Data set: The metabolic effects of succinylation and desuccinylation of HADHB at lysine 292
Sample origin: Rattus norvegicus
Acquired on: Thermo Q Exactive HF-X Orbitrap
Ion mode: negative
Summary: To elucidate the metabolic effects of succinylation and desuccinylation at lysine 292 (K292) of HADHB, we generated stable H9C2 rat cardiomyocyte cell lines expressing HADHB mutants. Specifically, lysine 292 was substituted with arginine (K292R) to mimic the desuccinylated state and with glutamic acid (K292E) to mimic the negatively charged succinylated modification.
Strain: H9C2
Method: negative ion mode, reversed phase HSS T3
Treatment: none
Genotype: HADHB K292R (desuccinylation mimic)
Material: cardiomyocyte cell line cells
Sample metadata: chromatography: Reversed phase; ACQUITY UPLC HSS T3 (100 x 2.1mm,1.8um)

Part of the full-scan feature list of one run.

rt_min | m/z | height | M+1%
7.38 | 171.102 | 1.3e6 | -
7.38 | 167.037 | 1.0e6 | -
7.38 | 467.215 | 1.0e6 | -
7.38 | 341.197 | 7.2e5 | -
7.38 | 433.215 | 6.7e5 | -
7.38 | 818.595 | 4.7e5 | -
7.39 | 285.243 | 3.6e6 | -
7.39 | 90.009 | 1.6e6 | -
7.39 | 439.259 | 5.9e5 | -
7.40 | 119.034 | 5.0e6 | -
7.40 | 334.251 | 2.0e6 | 19
7.40 | 134.035 | 1.5e6 | -
7.41 | 362.236 | 4.1e6 | -
7.41 | 335.170 | 4.0e6 | 16
7.41 | 301.016 | 3.9e6 | -
7.41 | 525.051 | 3.6e6 | 32
7.41 | 375.034 | 2.7e6 | 26
7.41 | 615.097 | 1.9e6 | 41
7.41 | 353.172 | 1.8e6 | -
7.41 | 307.195 | 1.7e6 | -
7.41 | 505.310 | 1.7e6 | 37
7.41 | 483.273 | 1.3e6 | -
7.41 | 489.276 | 1.2e6 | -
7.41 | 412.261 | 1.0e6 | -
7.41 | 349.205 | 9.4e5 | -
7.41 | 795.511 | 7.4e5 | -
7.41 | 390.990 | 6.8e5 | -
7.41 | 432.277 | 6.7e5 | -
7.41 | 460.910 | 6.7e5 | -
7.41 | 361.205 | 6.4e5 | -
7.41 | 865.500 | 5.9e5 | -
7.41 | 458.916 | 5.2e5 | -
7.41 | 355.195 | 4.4e5 | -
7.41 | 80.964 | 4.4e5 | -
7.41 | 225.221 | 4.4e5 | -
7.41 | 444.896 | 4.2e5 | -
7.41 | 725.525 | 4.1e5 | -
7.41 | 226.995 | 4.1e5 | -
7.43 | 351.165 | 5.3e6 | -
7.43 | 378.214 | 3.8e6 | 21
7.43 | 388.252 | 3.1e6 | 21
7.43 | 459.433 | 2.3e6 | -
7.43 | 289.235 | 1.7e6 | -
7.43 | 333.211 | 9.5e5 | -
7.43 | 424.952 | 7.9e5 | -
7.43 | 675.072 | 6.5e5 | -
7.43 | 275.220 | 6.4e5 | -
7.43 | 342.269 | 5.0e5 | -
7.43 | 392.989 | 4.7e5 | -
7.43 | 287.222 | 4.3e5 | -
7.43 | 791.479 | 4.2e5 | -
7.44 | 130.040 | 4.8e6 | -
7.44 | 157.051 | 4.1e6 | -
7.44 | 172.062 | 3.0e6 | -
7.44 | 186.077 | 2.9e6 | -
7.44 | 118.040 | 2.9e6 | -
7.44 | 120.056 | 2.9e6 | -
7.44 | 171.067 | 2.7e6 | -
7.44 | 132.055 | 2.6e6 | -
7.44 | 213.089 | 2.4e6 | -
7.44 | 121.051 | 2.4e6 | -
7.44 | 163.062 | 1.9e6 | -
7.44 | 159.067 | 1.7e6 | -
7.44 | 116.024 | 1.5e6 | -
7.44 | 109.039 | 1.5e6 | -
7.44 | 184.062 | 1.3e6 | -
7.44 | 91.029 | 1.1e6 | -
7.44 | 124.051 | 1.1e6 | -
7.44 | 237.090 | 1.0e6 | -
7.44 | 281.211 | 9.1e5 | -
7.44 | 148.051 | 7.8e5 | -
7.44 | 616.097 | 7.5e5 | -
7.44 | 143.035 | 7.4e5 | -
7.44 | 426.948 | 6.1e5 | -
7.44 | 601.251 | 6.0e5 | -
7.44 | 173.082 | 5.9e5 | -
7.44 | 155.035 | 5.6e5 | -
7.44 | 182.046 | 5.0e5 | -
7.45 | 122.035 | 1.0e6 | -
7.45 | 790.536 | 5.3e5 | -
7.45 | 187.061 | 4.2e5 | -
7.46 | 647.108 | 2.2e6 | -
7.46 | 440.340 | 1.3e6 | -
7.46 | 599.247 | 1.0e6 | -
7.46 | 352.170 | 1.0e6 | -
7.46 | 633.207 | 7.4e5 | -
7.46 | 448.995 | 6.7e5 | -
7.46 | 282.810 | 5.9e5 | -
7.46 | 278.816 | 5.5e5 | -
7.46 | 635.204 | 5.4e5 | -
7.48 | 463.011 | 3.4e6 | 15
7.48 | 409.172 | 2.1e6 | -
7.48 | 439.336 | 1.5e6 | -
7.48 | 585.015 | 1.4e6 | 45
7.48 | 360.268 | 1.3e6 | -
7.48 | 427.180 | 1.2e6 | -
7.48 | 467.005 | 1.2e6 | -
7.48 | 357.013 | 1.0e6 | 33
7.48 | 279.090 | 7.4e5 | -
7.48 | 467.981 | 6.5e5 | -
7.48 | 450.994 | 6.0e5 | -
7.48 | 601.243 | 5.6e5 | -
7.48 | 498.969 | 5.3e5 | -
7.48 | 369.302 | 5.1e5 | -
7.49 | 653.302 | 2.6e6 | 36
7.49 | 381.232 | 2.5e6 | 22
7.49 | 461.013 | 1.6e6 | -
7.49 | 385.253 | 8.6e5 | -
7.49 | 428.058 | 8.1e5 | -
7.49 | 377.181 | 7.7e5 | -
7.49 | 369.140 | 4.9e5 | -
7.49 | 400.994 | 4.3e5 | -
7.49 | 676.072 | 4.0e5 | -
7.50 | 297.047 | 4.3e6 | 32
7.50 | 313.079 | 4.3e6 | -
7.50 | 300.026 | 2.4e6 | -
7.50 | 433.046 | 1.7e6 | -
7.50 | 91.021 | 1.5e6 | -
7.50 | 649.108 | 1.4e6 | -
7.50 | 371.065 | 1.2e6 | -
7.50 | 271.209 | 1.1e6 | -
7.50 | 314.078 | 1.1e6 | -
7.50 | 381.196 | 1.0e6 | -
7.50 | 341.306 | 1.0e6 | -
7.50 | 648.109 | 9.9e5 | -
7.50 | 597.251 | 7.3e5 | -
7.50 | 315.075 | 6.6e5 | -
7.50 | 465.083 | 5.7e5 | -
7.50 | 283.137 | 5.7e5 | -
7.50 | 93.000 | 5.6e5 | -
7.50 | 764.531 | 5.4e5 | -
7.50 | 417.032 | 5.4e5 | -
7.50 | 349.241 | 5.4e5 | -
7.50 | 282.995 | 4.8e5 | -
7.50 | 323.171 | 4.6e5 | -
7.50 | 315.057 | 4.3e5 | -
7.50 | 84.799 | 4.3e5 | -
7.51 | 358.242 | 2.6e6 | 23
7.51 | 363.185 | 8.5e5 | -
7.51 | 507.028 | 4.6e5 | -
7.51 | 367.032 | 4.3e5 | -
7.51 | 770.500 | 4.0e5 | -
7.53 | 405.008 | 5.6e6 | 15
7.53 | 403.011 | 2.8e6 | 16
7.53 | 321.210 | 1.9e6 | -
7.53 | 444.957 | 6.9e5 | -
7.53 | 369.028 | 5.9e5 | -
7.53 | 587.019 | 5.5e5 | -
7.54 | 409.001 | 2.0e6 | 20
7.54 | 355.284 | 1.8e6 | -
7.54 | 443.223 | 9.4e5 | -
7.54 | 255.197 | 7.3e5 | -
7.54 | 472.927 | 6.2e5 | -
7.54 | 340.293 | 4.6e5 | -
7.54 | 265.217 | 4.1e5 | -
7.55 | 427.052 | 4.2e6 | -
7.55 | 438.968 | 3.6e6 | 17
7.55 | 442.959 | 2.2e6 | -
7.55 | 436.971 | 1.7e6 | -
7.55 | 393.214 | 1.7e6 | 23
7.55 | 394.191 | 1.6e6 | 26
7.55 | 487.158 | 1.4e6 | 36
7.55 | 364.224 | 1.1e6 | -
7.55 | 425.258 | 1.0e6 | -
7.55 | 432.024 | 1.0e6 | -
7.55 | 474.926 | 7.1e5 | -
7.55 | 409.205 | 7.1e5 | -
7.55 | 465.984 | 6.9e5 | -
7.55 | 601.045 | 6.6e5 | -
7.55 | 434.020 | 5.5e5 | -
7.55 | 285.189 | 5.5e5 | -
7.57 | 291.233 | 2.0e6 | -
7.57 | 325.238 | 1.0e6 | -
7.57 | 353.269 | 5.7e5 | -
7.57 | 673.091 | 5.1e5 | -
7.57 | 430.026 | 4.3e5 | -
7.58 | 186.077 | 5.6e6 | -
7.58 | 147.067 | 5.1e6 | -
7.58 | 132.055 | 4.7e6 | -
7.58 | 90.009 | 4.5e6 | -
7.58 | 92.024 | 4.5e6 | -
7.58 | 159.067 | 3.6e6 | -
7.58 | 121.051 | 3.5e6 | -
7.58 | 91.029 | 2.9e6 | -
7.58 | 109.040 | 2.9e6 | -
7.58 | 134.035 | 2.8e6 | -
7.58 | 184.062 | 2.7e6 | -
7.58 | 158.046 | 2.4e6 | -
7.58 | 205.073 | 2.4e6 | -
7.58 | 163.061 | 1.9e6 | -
7.58 | 143.035 | 1.8e6 | -
7.58 | 122.035 | 1.4e6 | -
7.58 | 148.051 | 1.4e6 | -
7.58 | 93.008 | 1.3e6 | -
7.58 | 108.019 | 1.2e6 | -
7.58 | 173.046 | 1.2e6 | -
7.58 | 161.046 | 1.1e6 | -
7.58 | 185.082 | 1.0e6 | -
7.58 | 147.030 | 9.1e5 | -
7.58 | 187.061 | 7.6e5 | -
7.58 | 384.258 | 7.4e5 | -
7.58 | 339.250 | 6.7e5 | -
7.59 | 354.204 | 5.4e5 | -
7.59 | 469.283 | 4.3e5 | -
7.59 | 391.257 | 4.0e5 | -
7.60 | 363.222 | 3.6e6 | -
7.60 | 505.170 | 1.6e6 | 50
7.60 | 521.134 | 9.2e5 | -
7.60 | 431.098 | 8.9e5 | 38
7.60 | 382.173 | 5.3e5 | -
7.60 | 616.105 | 5.1e5 | -
7.62 | 328.232 | 4.8e6 | -
7.62 | 347.225 | 2.8e6 | 21
7.62 | 609.510 | 2.2e6 | 37
7.62 | 361.242 | 1.8e6 | -
7.62 | 406.275 | 1.1e6 | 39
7.62 | 376.252 | 9.6e5 | -
7.62 | 557.478 | 8.2e5 | 49
7.62 | 583.492 | 6.0e5 | -
7.62 | 602.051 | 4.0e5 | -
7.63 | 746.509 | 5.8e6 | -
7.63 | 559.490 | 4.0e6 | 33
7.63 | 571.493 | 3.7e6 | 41
7.63 | 295.228 | 3.5e6 | 16
7.63 | 285.243 | 2.8e6 | 16
7.63 | 774.546 | 2.6e6 | -
7.63 | 720.496 | 2.4e6 | 49
7.63 | 766.538 | 1.4e6 | 51
7.63 | 392.194 | 1.4e6 | -
7.63 | 397.225 | 1.1e6 | -
7.63 | 764.520 | 1.1e6 | 39
7.63 | 751.549 | 1.1e6 | 35
7.63 | 790.537 | 9.9e5 | -
7.63 | 427.299 | 7.7e5 | -
7.63 | 762.515 | 6.5e5 | -
7.63 | 480.310 | 5.7e5 | -
7.63 | 698.516 | 5.6e5 | -
7.63 | 776.551 | 5.4e5 | -
7.63 | 760.530 | 5.1e5 | -
7.63 | 794.500 | 5.0e5 | -
7.63 | 476.306 | 4.8e5 | -
7.63 | 734.513 | 4.8e5 | -
7.63 | 454.979 | 4.1e5 | -
7.64 | 84.008 | 3.1e6 | -
7.64 | 725.525 | 5.9e5 | -
7.64 | 407.228 | 5.4e5 | -
7.64 | 737.536 | 4.9e5 | -
7.64 | 367.358 | 4.6e5 | -
7.64 | 788.524 | 4.2e5 | -
7.65 | 90.009 | 5.7e6 | -
7.65 | 128.034 | 3.9e6 | -
7.65 | 135.030 | 1.8e6 | -
7.65 | 428.282 | 1.5e6 | -
7.65 | 108.019 | 1.3e6 | -
7.65 | 344.243 | 1.2e6 | -
7.65 | 112.051 | 9.3e5 | -
7.65 | 146.054 | 8.9e5 | -
7.65 | 94.004 | 7.1e5 | -
7.65 | 179.056 | 6.9e5 | -
7.65 | 373.241 | 4.9e5 | -
7.65 | 151.025 | 4.6e5 | -
7.65 | 392.230 | 4.5e5 | -
7.65 | 336.230 | 4.3e5 | -
7.65 | 116.034 | 4.2e5 | -
7.65 | 132.019 | 4.1e5 | -
7.67 | 313.276 | 3.3e6 | 25
7.67 | 323.258 | 2.9e6 | 22
7.67 | 337.200 | 1.9e6 | 19
7.67 | 279.269 | 1.6e6 | -
7.67 | 363.201 | 4.9e5 | -
7.67 | 408.171 | 4.7e5 | -
7.67 | 353.216 | 4.7e5 | -
7.68 | 221.103 | 1.6e6 | -
7.68 | 419.021 | 5.9e5 | -
7.68 | 421.019 | 5.9e5 | -
7.69 | 379.198 | 4.5e6 | 21
7.69 | 299.258 | 4.5e6 | 18
7.69 | 429.049 | 4.2e6 | -
7.69 | 427.052 | 2.6e6 | 14
7.69 | 431.048 | 2.3e6 | 22
7.69 | 335.226 | 2.0e6 | -
7.69 | 411.152 | 1.4e6 | -
7.69 | 523.073 | 1.2e6 | 38
7.69 | 521.083 | 1.0e6 | -
7.70 | 325.273 | 5.0e6 | 22
7.70 | 415.306 | 1.9e6 | 22
7.70 | 399.268 | 1.9e6 | 26
7.70 | 375.184 | 1.4e6 | -
7.70 | 391.234 | 6.9e5 | -
7.70 | 391.264 | 6.8e5 | -
7.70 | 223.133 | 6.4e5 | -
7.70 | 443.065 | 6.0e5 | -
7.72 | 341.270 | 2.0e6 | 26
7.72 | 411.347 | 5.8e5 | -
7.72 | 212.094 | 5.3e5 | -
7.72 | 313.219 | 4.9e5 | -
7.72 | 581.049 | 4.3e5 | -
7.72 | 96.008 | 4.3e5 | -
7.73 | 149.009 | 3.8e6 | -
7.73 | 205.073 | 2.1e6 | -
7.73 | 719.148 | 1.5e6 | 61
7.73 | 310.220 | 1.3e6 | 28
7.73 | 384.311 | 9.9e5 | -
7.73 | 234.976 | 4.5e5 | -
7.73 | 441.068 | 4.4e5 | -
7.74 | 166.039 | 1.6e6 | 18
7.74 | 167.037 | 1.4e6 | -
7.74 | 225.062 | 7.9e5 | -
7.75 | 307.122 | 3.1e6 | 24
7.75 | 387.162 | 2.9e6 | 31
7.75 | 339.325 | 2.1e6 | 31
7.75 | 687.246 | 8.2e5 | -
7.75 | 141.016 | 5.4e5 | -
7.77 | 91.021 | 4.6e6 | -
7.77 | 335.153 | 3.4e6 | 25
7.77 | 315.074 | 2.5e6 | 24
7.77 | 93.000 | 1.4e6 | -
7.77 | 184.062 | 1.0e6 | -
7.77 | 581.102 | 6.0e5 | -
7.77 | 227.105 | 5.3e5 | -
7.77 | 87.795 | 4.8e5 | -
7.78 | 314.077 | 4.2e6 | -
7.78 | 297.047 | 4.0e6 | 19
7.78 | 571.111 | 2.2e6 | 46
7.78 | 790.549 | 8.7e5 | -
7.78 | 381.247 | 8.2e5 | -
7.78 | 356.288 | 4.6e5 | -
7.78 | 221.082 | 4.3e5 | -
7.79 | 92.024 | 3.5e6 | -
7.79 | 172.062 | 3.2e6 | -
7.79 | 365.341 | 2.6e6 | 23
7.79 | 109.040 | 1.7e6 | -
7.79 | 104.024 | 1.7e6 | -
7.79 | 481.330 | 1.0e6 | -
7.79 | 281.237 | 7.4e5 | -
7.79 | 150.030 | 5.3e5 | -
7.79 | 375.360 | 4.8e5 | -
7.79 | 282.244 | 4.7e5 | -
7.79 | 435.060 | 4.1e5 | -
7.80 | 373.044 | 2.6e6 | 33
7.80 | 341.307 | 1.5e6 | 31
7.80 | 383.317 | 4.6e5 | -
7.82 | 242.176 | 1.8e6 | 16
7.82 | 313.238 | 1.5e6 | -
7.82 | 183.004 | 1.1e6 | -
7.82 | 293.248 | 1.0e6 | -
7.82 | 381.336 | 9.3e5 | -
7.82 | 233.154 | 7.9e5 | -
7.82 | 250.144 | 7.5e5 | -
7.82 | 368.317 | 6.6e5 | -
7.82 | 467.032 | 5.3e5 | -
7.82 | 243.061 | 4.8e5 | -
7.83 | 340.286 | 1.2e6 | -
7.83 | 157.122 | 1.1e6 | -
7.83 | 99.008 | 5.7e5 | -
7.83 | 197.020 | 4.1e5 | -
7.84 | 157.051 | 5.6e6 | -
7.84 | 118.040 | 4.3e6 | -
7.84 | 90.009 | 4.3e6 | -
7.84 | 120.056 | 4.0e6 | -
7.84 | 116.024 | 3.0e6 | -
7.84 | 89.013 | 1.3e6 | -
7.84 | 171.102 | 1.2e6 | -
7.84 | 143.035 | 1.1e6 | -
7.84 | 105.045 | 1.1e6 | -
7.84 | 171.138 | 1.1e6 | -
7.84 | 252.100 | 1.0e6 | -
7.84 | 188.093 | 9.5e5 | -
7.84 | 211.073 | 9.1e5 | -
7.84 | 169.051 | 8.9e5 | -
7.84 | 146.071 | 7.1e5 | -
7.84 | 149.046 | 6.4e5 | -
7.84 | 134.059 | 5.8e5 | -
7.84 | 95.024 | 4.6e5 | -
7.85 | 283.265 | 2.1e6 | -
7.85 | 408.246 | 7.1e5 | -
7.87 | 422.224 | 3.3e6 | 21
7.87 | 407.248 | 2.3e6 | -
7.87 | 354.266 | 7.6e5 | -
7.88 | 313.275 | 2.6e6 | -
7.88 | 337.311 | 1.9e6 | 26
7.88 | 337.197 | 1.7e6 | -
7.88 | 295.228 | 1.5e6 | -
7.88 | 490.278 | 1.0e6 | -
7.88 | 339.253 | 8.7e5 | -
7.89 | 390.268 | 3.7e6 | 33
7.89 | 446.331 | 3.1e6 | 30
7.89 | 309.243 | 2.1e6 | -
7.89 | 323.258 | 2.0e6 | -
7.89 | 723.128 | 1.3e6 | -
7.89 | 356.226 | 8.8e5 | -
7.89 | 397.331 | 8.7e5 | -
7.89 | 790.536 | 8.5e5 | -
7.89 | 448.274 | 8.4e5 | -
7.89 | 396.266 | 6.3e5 | -
7.89 | 367.284 | 5.4e5 | -
7.89 | 788.524 | 5.2e5 | -
7.89 | 716.525 | 4.8e5 | -
7.91 | 339.289 | 4.9e6 | -
7.91 | 269.211 | 4.1e6 | 16
